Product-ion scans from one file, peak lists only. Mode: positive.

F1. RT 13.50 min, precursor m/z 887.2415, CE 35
440.1757|70, 738.3709|31, 824.8168|34, 825.0168|53, 825.2173|40, 839.8239|66, 840.0238|83, 840.2236|100, 840.4234|51, 844.4194|84, 845.4240|34, 851.2276|69, 851.4278|79, 851.6273|88, 851.8291|68, 852.0258|40, 852.1667|35, 852.4269|33

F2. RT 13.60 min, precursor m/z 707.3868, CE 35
612.8382|36, 613.3380|21, 630.3815|21, 640.6929|77, 641.0270|76, 641.3617|37, 658.0157|33, 663.6880|83, 664.0217|100, 664.3555|55, 669.6913|84, 670.0258|83, 670.3602|45, 681.3669|41, 681.8678|29, 695.3797|23, 695.7121|40, 696.0439|19

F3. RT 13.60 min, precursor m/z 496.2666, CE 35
247.1288|29, 377.7083|16, 458.9896|14, 463.4926|100, 463.7434|87, 463.9939|47, 480.2624|59, 480.5126|58, 480.7627|35, 481.0125|14, 482.7584|18, 483.0092|18, 484.7651|32, 485.0158|30, 485.2668|15, 487.2609|47, 487.5117|48, 487.7629|24

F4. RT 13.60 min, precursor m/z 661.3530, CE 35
368.1564|14, 481.2405|10, 540.9581|14, 541.2922|12, 578.6529|7, 579.3142|13, 579.6474|10, 584.6564|100, 584.9902|90, 585.3240|46, 585.6582|15, 617.6547|52, 617.9888|48, 618.3229|25, 618.6569|8, 623.9925|7, 643.6713|11, 644.0051|9

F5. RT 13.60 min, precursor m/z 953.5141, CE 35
763.3975|93, 763.8988|77, 764.3991|37, 811.1000|72, 811.4341|100, 811.7678|72, 812.1013|36, 847.7825|31, 848.1147|70, 848.4478|69, 848.7808|45, 886.8092|26, 887.1432|41, 887.4768|32, 910.9923|21, 939.5034|46, 940.0043|42, 940.5049|24

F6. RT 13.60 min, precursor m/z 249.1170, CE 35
89.0597|1, 161.0646|4, 174.0724|1, 183.0777|6, 193.1224|1, 196.0856|2, 205.0908|14, 218.0985|1, 227.1039|100, 228.1066|2, 230.1389|1, 233.0696|2

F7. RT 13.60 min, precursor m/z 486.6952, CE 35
217.0816|2, 322.1159|2, 374.1125|3, 378.6578|21, 379.1593|6, 392.1454|2, 407.1502|8, 407.6516|3, 421.1478|7, 430.1529|100, 430.6543|36, 431.1551|8, 432.1758|3, 459.6789|4, 471.6894|7, 472.1911|2, 477.6896|17, 478.1912|6

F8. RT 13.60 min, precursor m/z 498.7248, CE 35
166.0853|100, 167.0886|8, 313.1540|49, 352.1614|10, 398.1743|24, 398.6757|10, 402.1871|32, 402.6886|14, 407.1794|60, 407.6812|22, 416.1848|60, 416.6859|24, 475.7213|11, 480.7138|43, 481.2149|23, 483.6649|8, 489.7189|45, 490.2208|13

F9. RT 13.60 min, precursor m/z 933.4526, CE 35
594.2520|19, 681.3203|100, 682.3231|32, 718.8783|30, 719.3798|24, 794.3834|19, 794.8797|19, 803.3895|30, 803.8858|28, 837.4213|63, 838.4243|23, 858.9005|26, 859.4008|27, 867.9058|46, 868.4068|45, 915.4425|19, 915.9406|28, 916.4399|18

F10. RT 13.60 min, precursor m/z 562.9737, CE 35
325.1867|15, 358.2083|9, 435.2397|23, 435.7409|10, 451.2422|12, 460.2476|17, 506.7586|10, 515.7636|28, 516.2651|15, 524.7689|35, 525.2704|20, 546.2906|18, 546.7923|11, 550.9669|100, 551.2996|93, 551.6346|42, 551.7833|28, 551.9688|12

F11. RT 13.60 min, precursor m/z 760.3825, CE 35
481.7165|30, 490.2776|21, 559.3041|20, 606.8411|35, 607.3419|26, 615.8463|59, 616.3476|42, 650.3564|20, 659.3624|91, 659.8633|70, 660.3647|27, 688.2903|62, 689.2930|20, 732.4052|21, 739.0512|76, 739.3848|100, 739.7183|64, 740.0522|30

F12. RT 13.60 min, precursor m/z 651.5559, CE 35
203.1027|33, 513.2306|22, 531.2409|21, 606.5371|26, 606.7875|33, 607.0378|30, 611.0390|26, 611.2901|33, 611.5409|24, 636.9688|20, 638.0475|24, 638.2972|48, 638.5485|43, 638.7975|29, 642.5503|95, 642.8009|100, 643.0515|60, 643.3014|21
